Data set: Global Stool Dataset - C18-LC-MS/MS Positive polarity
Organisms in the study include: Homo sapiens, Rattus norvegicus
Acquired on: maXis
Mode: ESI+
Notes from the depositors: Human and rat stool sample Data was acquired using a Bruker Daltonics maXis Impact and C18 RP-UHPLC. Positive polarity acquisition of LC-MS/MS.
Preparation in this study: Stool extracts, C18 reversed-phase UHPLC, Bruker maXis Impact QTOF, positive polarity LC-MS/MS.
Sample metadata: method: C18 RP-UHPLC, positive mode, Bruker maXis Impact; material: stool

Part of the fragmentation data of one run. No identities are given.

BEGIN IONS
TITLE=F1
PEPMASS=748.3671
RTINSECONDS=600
135.0567 23
149.1303 8
155.0655 8
204.0624 6
221.1642 6
236.0352 16
337.1077 6
359.2979 7
370.0855 50
371.0900 13
407.2809 6
513.3348 17
646.3366 13
748.3659 100
END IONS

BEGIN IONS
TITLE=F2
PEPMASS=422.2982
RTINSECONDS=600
129.1125 45
135.1207 70
161.1303 51
175.1449 60
182.0660 44
189.1614 46
199.1450 60
204.9597 68
205.1219 70
287.1437 55
303.1029 44
322.0820 45
361.2682 65
422.3037 100
END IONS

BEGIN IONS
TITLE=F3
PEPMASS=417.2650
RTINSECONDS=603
107.0889 10
135.1175 9
145.1045 17
147.1199 9
153.0762 9
159.1157 12
165.0712 10
165.0941 10
249.1873 10
302.2827 13
315.2279 24
321.7185 9
415.2473 14
417.2666 100
END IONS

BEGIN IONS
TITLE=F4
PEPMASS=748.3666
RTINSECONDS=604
135.0580 17
149.1369 7
155.0805 8
204.0685 11
236.0367 16
324.1368 8
337.1031 14
370.0875 60
370.1371 10
371.0846 16
392.2566 8
513.3364 14
514.3531 9
748.3667 100
END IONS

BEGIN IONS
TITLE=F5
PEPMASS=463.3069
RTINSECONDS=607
107.0880 14
131.0882 11
135.1169 8
145.1034 10
185.1329 10
207.1504 8
309.2523 8
322.2544 8
370.3209 10
403.2829 27
415.3789 9
443.3597 15
461.3375 10
463.3069 100
END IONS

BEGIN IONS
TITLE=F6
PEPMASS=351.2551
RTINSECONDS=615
92.0519 9
98.9762 21
121.1039 9
122.1034 9
163.0995 9
163.1299 9
183.9593 9
295.1868 9
307.2040 9
311.1430 11
317.2526 9
324.2299 11
334.3163 10
351.2524 100
END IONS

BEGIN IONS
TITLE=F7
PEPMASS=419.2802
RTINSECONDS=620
119.0888 7
137.0606 100
138.0644 17
149.0994 7
151.0742 13
163.0782 8
165.0918 20
177.0935 16
203.1057 8
207.0992 11
217.1225 13
357.2519 7
359.2597 9
419.2805 88
END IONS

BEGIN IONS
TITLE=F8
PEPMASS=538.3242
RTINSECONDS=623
132.0811 6
150.0918 19
161.0825 5
179.0952 39
180.0969 5
217.0439 8
260.0606 100
261.0623 15
262.0597 6
END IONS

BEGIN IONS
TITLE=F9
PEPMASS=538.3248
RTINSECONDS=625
132.0824 6
150.0920 18
161.0848 9
179.0952 42
180.0984 6
217.0408 9
260.0611 100
261.0631 15
262.0604 4
END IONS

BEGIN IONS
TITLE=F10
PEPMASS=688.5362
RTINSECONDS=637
151.0523 3
353.1777 2
370.3540 2
371.1912 3
387.3764 13
388.3779 5
389.2668 2
389.3793 2
392.2175 3
455.3312 5
670.5270 5
671.5252 5
686.5165 3
688.5363 100
END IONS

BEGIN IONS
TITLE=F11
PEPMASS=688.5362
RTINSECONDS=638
151.0527 4
236.0350 2
321.2398 3
370.0851 3
371.1885 6
372.1898 3
387.3759 16
388.3806 5
455.3288 9
456.3294 3
670.5234 7
671.5255 3
686.5186 8
688.5357 100
END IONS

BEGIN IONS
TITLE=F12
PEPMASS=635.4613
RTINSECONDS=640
299.2577 7
321.2424 100
321.2949 7
322.2474 22
335.1275 6
337.2107 52
337.2670 18
338.2108 6
355.2183 83
356.2221 21
373.2312 46
374.2348 12
633.4061 9
635.4621 26
END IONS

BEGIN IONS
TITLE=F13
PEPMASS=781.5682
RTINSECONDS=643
321.2413 24
322.2531 13
331.1671 12
353.2527 12
355.2682 39
356.2652 37
429.2861 13
467.3661 25
481.3496 14
483.3123 23
485.3330 29
485.3744 100
486.3778 37
709.5033 11
END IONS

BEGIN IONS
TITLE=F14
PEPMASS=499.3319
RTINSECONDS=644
93.0680 7
97.1024 8
119.0872 8
124.0896 7
131.0857 8
135.1161 7
137.0468 100
138.0459 17
145.1008 6
159.1214 7
163.1521 6
197.0668 18
303.2736 18
499.3300 14
END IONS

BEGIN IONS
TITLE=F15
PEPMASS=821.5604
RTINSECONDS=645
127.0751 7
155.0720 7
174.0823 7
220.1012 7
355.2661 8
356.2710 11
357.2591 8
422.3146 7
442.4172 7
485.3374 9
522.3225 9
608.3201 9
778.4882 8
821.5624 100
END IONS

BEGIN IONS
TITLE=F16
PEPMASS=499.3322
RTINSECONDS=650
95.0484 5
105.0712 9
107.0857 7
119.0848 8
121.0659 8
131.0892 6
133.1001 7
137.0466 100
138.0488 7
145.1033 9
159.1159 5
173.1321 8
303.2712 11
499.3326 36
END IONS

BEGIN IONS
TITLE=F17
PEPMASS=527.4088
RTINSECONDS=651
98.9768 27
144.0854 12
168.1168 12
183.0730 10
189.1216 34
191.1186 12
198.1289 100
207.1321 10
208.0993 13
250.1077 20
303.2687 11
358.2659 44
358.7676 27
377.2351 19
END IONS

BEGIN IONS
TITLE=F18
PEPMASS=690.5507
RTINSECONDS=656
331.2247 3
335.2715 3
336.2599 3
353.2661 3
361.2700 3
377.2708 5
378.2710 4
378.3047 3
391.2507 3
406.2331 3
454.3314 3
673.5399 4
688.5371 5
690.5527 100
END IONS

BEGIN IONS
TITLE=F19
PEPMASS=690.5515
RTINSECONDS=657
302.2903 3
325.8708 2
335.1232 2
335.2588 3
351.2863 2
369.1942 2
377.2696 3
378.2652 2
495.1176 3
672.5429 4
673.5414 4
688.5411 3
688.5813 2
690.5515 100
END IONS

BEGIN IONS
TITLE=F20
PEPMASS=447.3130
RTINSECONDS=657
138.1144 13
151.0757 16
184.9509 13
297.1385 13
331.1648 17
335.1642 25
336.1683 16
338.2253 15
387.3438 34
389.2686 14
405.2123 20
430.3396 14
444.3522 21
447.3133 100
END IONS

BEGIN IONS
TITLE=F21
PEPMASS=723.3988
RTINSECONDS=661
165.0701 13
242.1078 5
277.0800 100
278.0834 25
279.0776 30
280.0796 6
END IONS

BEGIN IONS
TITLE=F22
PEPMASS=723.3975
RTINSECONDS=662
165.0708 12
277.0799 100
278.0829 20
279.0779 33
END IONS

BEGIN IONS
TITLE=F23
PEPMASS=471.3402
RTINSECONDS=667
134.1026 9
150.1122 9
151.0621 100
152.0658 14
153.0710 9
157.1050 12
307.2785 10
317.1784 9
357.2500 10
412.3418 13
413.3300 11
426.3253 11
469.3409 11
471.3365 50
END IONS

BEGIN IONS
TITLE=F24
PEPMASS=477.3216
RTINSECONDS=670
115.0371 12
136.0849 14
149.1299 11
160.9940 11
165.0873 15
208.1076 11
211.0283 11
223.0067 12
229.0762 11
397.3086 14
413.6708 11
441.3789 15
461.3463 12
477.3233 100
END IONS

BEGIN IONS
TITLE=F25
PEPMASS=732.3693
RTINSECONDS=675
135.0548 4
167.0282 5
204.0649 5
205.0683 5
236.0354 11
337.1056 4
370.0844 13
371.0893 4
372.0832 4
393.2630 7
497.3404 47
498.3459 15
499.3464 3
732.3707 100
END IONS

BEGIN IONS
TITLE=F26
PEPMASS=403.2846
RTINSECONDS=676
117.0798 10
187.1485 10
190.8924 10
196.1877 10
219.1672 10
220.1541 11
225.9817 11
236.2464 13
285.1846 11
317.1668 13
370.3444 10
393.2104 10
401.2657 31
403.2860 100
END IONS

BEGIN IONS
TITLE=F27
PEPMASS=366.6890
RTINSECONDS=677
95.0858 12
107.0739 47
135.0542 30
136.0766 100
137.0787 15
166.0194 49
167.0274 82
168.0125 16
185.0652 12
205.0444 34
205.0725 53
223.0535 15
236.0361 44
337.1064 17
END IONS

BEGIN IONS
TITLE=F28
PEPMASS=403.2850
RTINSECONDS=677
98.9789 7
132.9608 8
139.0784 7
155.1535 9
158.9924 8
161.0796 7
174.1004 8
212.0688 7
226.1311 9
281.1789 10
288.2727 8
307.3531 8
401.2715 15
403.2832 100
END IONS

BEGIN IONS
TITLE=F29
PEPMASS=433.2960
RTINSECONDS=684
109.0996 6
135.1182 8
138.0582 6
201.1245 8
212.0718 7
221.1196 6
229.1302 6
252.0661 7
278.9569 6
366.2970 6
373.2734 8
374.2762 7
374.3132 6
433.2950 100
END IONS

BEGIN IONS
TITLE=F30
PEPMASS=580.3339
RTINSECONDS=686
132.0816 24
146.0605 6
160.0763 5
161.0842 49
162.0912 13
178.0871 12
179.0947 9
192.1016 8
194.0827 9
260.0612 44
261.0641 5
302.0715 100
303.0730 15
304.0696 8
END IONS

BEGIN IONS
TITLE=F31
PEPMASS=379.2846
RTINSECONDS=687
95.0472 14
105.0718 11
113.0590 16
119.0842 10
131.0858 14
133.1030 12
134.0703 10
168.1435 10
173.1340 10
191.1012 10
229.0519 10
311.1961 15
370.0958 10
379.2830 100
END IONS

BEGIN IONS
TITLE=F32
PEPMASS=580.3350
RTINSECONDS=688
132.0813 16
146.0610 5
160.0778 6
161.0842 45
162.0902 17
178.0878 9
179.0947 10
194.0825 10
242.0493 5
260.0605 41
261.0630 6
302.0715 100
303.0741 14
304.0703 6
END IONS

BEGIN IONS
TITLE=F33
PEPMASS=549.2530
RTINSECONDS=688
245.2363 4
421.2376 6
422.2378 4
433.2000 6
434.2041 5
447.2213 7
449.2444 4
461.2040 5
492.2035 4
493.2611 11
494.2621 6
521.2588 36
522.2602 15
549.2526 100
END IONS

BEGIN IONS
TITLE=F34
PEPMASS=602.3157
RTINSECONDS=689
160.0724 6
184.0756 17
185.0734 7
237.1761 6
264.0362 6
282.0463 10
297.1417 5
324.0524 100
325.0593 12
326.0515 10
462.3470 6
589.1614 5
600.4058 5
602.3135 8
END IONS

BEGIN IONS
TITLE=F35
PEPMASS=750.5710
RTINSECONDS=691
102.0557 24
201.1658 15
203.1847 14
218.1256 23
257.1611 14
351.2527 12
371.2325 13
373.2368 25
398.2555 50
401.2722 25
402.2699 15
589.4885 12
673.5291 13
750.5705 100
END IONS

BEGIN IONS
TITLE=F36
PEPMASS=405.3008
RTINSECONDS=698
131.0220 8
151.0732 12
194.0001 8
204.0810 8
232.1973 7
234.1886 7
268.2681 7
294.2330 7
309.1784 7
317.2058 7
320.8484 7
355.2493 7
403.3392 9
405.3012 100
END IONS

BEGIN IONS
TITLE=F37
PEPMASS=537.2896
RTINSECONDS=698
206.1335 5
363.2199 6
379.2706 6
405.2990 6
421.2377 6
435.2653 5
436.2664 6
437.2769 8
508.2451 6
509.2946 30
510.2946 10
522.2644 8
535.3717 5
537.2907 100
END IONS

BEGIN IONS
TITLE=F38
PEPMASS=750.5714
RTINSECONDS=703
102.0551 11
103.0542 8
145.0984 9
155.0717 8
173.1338 12
227.1423 15
301.1500 8
353.2527 10
544.4984 10
587.4785 11
631.5092 10
656.5154 11
690.5581 8
750.5660 100
END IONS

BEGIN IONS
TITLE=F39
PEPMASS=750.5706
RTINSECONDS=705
102.0552 9
279.1724 8
307.2373 9
317.2904 8
351.2471 8
353.2516 9
365.1422 9
365.2690 9
398.2752 9
405.2932 15
587.4950 10
637.5021 13
655.5129 12
750.5651 100
END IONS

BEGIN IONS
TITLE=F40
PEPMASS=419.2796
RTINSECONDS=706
105.0697 10
161.1350 10
163.1472 9
173.1391 9
189.0075 9
221.0603 16
271.2093 11
287.2508 11
319.1966 11
337.2075 15
359.3037 11
372.3014 16
417.3207 10
419.2761 100
END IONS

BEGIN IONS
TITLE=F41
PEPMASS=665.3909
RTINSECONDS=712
165.0717 14
277.0790 100
278.0822 19
279.0770 35
280.0808 6
END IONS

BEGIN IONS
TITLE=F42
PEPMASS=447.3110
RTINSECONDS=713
49.0218 5
127.0367 5
148.1124 8
159.1111 7
167.0881 5
209.0084 5
360.2916 6
381.2911 5
385.3272 11
387.2937 5
390.3531 5
402.3576 6
403.3679 7
447.3094 100
END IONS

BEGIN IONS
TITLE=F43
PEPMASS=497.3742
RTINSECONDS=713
111.0845 4
118.0872 4
122.0546 4
140.0670 5
211.0190 4
245.1295 10
247.1032 6
261.1289 6
271.1992 4
286.1331 5
380.2826 5
466.3594 4
467.3517 6
497.3749 100
END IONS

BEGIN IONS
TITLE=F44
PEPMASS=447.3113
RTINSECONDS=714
125.0239 10
176.1045 6
183.1184 7
189.1221 6
220.9863 7
246.2299 6
279.1158 10
306.0334 6
386.3277 9
387.2796 8
390.3336 6
444.3659 7
445.3737 7
447.3089 100
END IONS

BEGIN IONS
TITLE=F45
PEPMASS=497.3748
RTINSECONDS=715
111.1223 7
118.0882 13
125.0751 8
137.0439 7
145.1057 7
158.0537 7
175.1535 8
178.1229 8
195.1366 7
325.0736 8
328.3146 7
372.1899 9
465.3449 7
497.3760 100
END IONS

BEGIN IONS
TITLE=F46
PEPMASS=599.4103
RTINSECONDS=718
121.1012 28
145.1014 24
159.1171 24
169.0154 25
283.0465 22
285.2558 23
303.2690 46
321.2782 100
322.2849 27
335.1915 24
375.1990 67
376.2008 45
437.2217 45
438.2246 36
END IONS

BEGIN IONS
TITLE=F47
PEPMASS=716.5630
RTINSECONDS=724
100.1151 10
163.0556 10
303.1606 8
337.1685 8
345.2278 9
359.2956 10
377.2635 10
378.2709 11
391.2999 9
403.2776 10
658.5331 10
714.3854 14
714.5573 9
716.5661 100
END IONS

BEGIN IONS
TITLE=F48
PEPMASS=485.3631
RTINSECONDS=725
121.0597 5
124.0434 5
134.1183 4
152.0125 5
154.9998 4
162.1111 5
163.1089 5
169.0175 4
173.0186 5
258.1292 4
441.7472 5
483.3062 5
483.3950 4
485.3626 100
END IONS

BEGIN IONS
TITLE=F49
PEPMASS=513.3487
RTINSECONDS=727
110.0707 7
111.0521 6
133.1029 7
140.0709 10
151.0611 100
152.0679 15
153.0706 7
163.1484 9
193.1618 8
323.6990 8
377.2657 8
449.3457 6
469.3770 8
513.3452 46
END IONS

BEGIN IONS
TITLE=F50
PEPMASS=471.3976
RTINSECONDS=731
95.0840 23
123.1153 19
128.1076 26
136.1099 15
195.1499 19
207.1489 34
208.1544 13
370.3476 39
387.3803 18
428.8456 14
429.3880 100
430.3887 96
468.3655 15
469.3703 16
END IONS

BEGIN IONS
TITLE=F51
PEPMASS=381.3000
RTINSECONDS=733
95.0851 11
105.0696 8
109.0292 11
109.1024 17
121.0989 21
135.1189 9
149.1348 8
214.2464 9
263.2404 10
303.2664 9
319.2648 13
320.2718 11
321.2730 8
381.2986 100
END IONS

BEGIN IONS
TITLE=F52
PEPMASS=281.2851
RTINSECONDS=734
95.0863 8
104.9983 5
106.0647 8
119.0689 5
134.0967 100
135.0992 16
149.0213 13
150.0267 5
152.1032 5
169.0879 6
170.0971 7
210.1268 10
211.1372 9
212.1333 7
END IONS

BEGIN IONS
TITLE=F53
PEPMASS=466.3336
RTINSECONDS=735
107.0482 17
123.0462 34
147.0428 16
148.0464 23
165.0581 55
232.0993 23
244.0970 95
302.2848 29
310.2132 18
314.2885 26
360.2798 16
420.3330 17
421.3315 18
466.3325 100
END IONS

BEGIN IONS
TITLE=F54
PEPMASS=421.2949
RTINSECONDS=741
98.0593 10
137.0717 9
140.0651 12
148.0053 9
171.1100 9
174.1054 9
229.2801 11
235.9679 9
249.1015 9
331.2138 19
361.2741 16
361.3445 11
401.3391 9
421.2923 100
END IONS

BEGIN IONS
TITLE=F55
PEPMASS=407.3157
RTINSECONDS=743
105.0716 13
133.0019 12
156.0806 11
200.1413 12
230.1689 16
252.9373 11
255.1836 13
279.2884 11
323.1699 13
326.8034 13
341.1661 13
382.3008 11
405.2576 13
407.3142 100
END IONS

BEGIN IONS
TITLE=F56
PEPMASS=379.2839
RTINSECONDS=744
91.0594 14
119.0841 12
133.9941 12
145.1136 12
149.0189 15
179.1803 12
180.1821 13
197.0572 11
214.2580 14
305.1124 12
313.2175 20
377.2131 12
377.2645 13
379.2820 100
END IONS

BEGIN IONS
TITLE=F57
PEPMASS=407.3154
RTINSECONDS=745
107.0834 9
128.1076 8
209.1018 8
218.1850 8
233.1035 8
235.1443 10
239.0221 9
258.1740 9
271.1763 10
327.1773 8
347.2548 10
357.1551 8
365.1810 8
407.3135 100
END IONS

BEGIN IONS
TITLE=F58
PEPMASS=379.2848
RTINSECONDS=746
95.0534 19
113.0668 17
117.9718 16
123.1176 15
149.1344 19
159.1186 15
166.9725 16
173.0004 17
201.1691 16
242.1886 15
247.0540 15
279.2718 19
304.2797 15
379.2853 100
END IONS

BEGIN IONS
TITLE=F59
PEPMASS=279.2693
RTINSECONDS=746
132.9606 9
133.1097 9
134.0959 11
144.0612 9
145.0889 9
149.0235 100
150.0273 12
165.0725 8
201.0507 8
211.1403 8
219.0634 8
234.1326 13
249.1551 8
250.1536 12
END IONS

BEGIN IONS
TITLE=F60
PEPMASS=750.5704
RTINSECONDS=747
286.2643 16
301.1628 28
301.2533 16
304.2693 24
327.2281 20
339.1679 25
349.1725 17
351.2481 21
379.2888 26
535.2024 16
547.3649 16
638.5016 17
730.5743 19
750.5779 100
END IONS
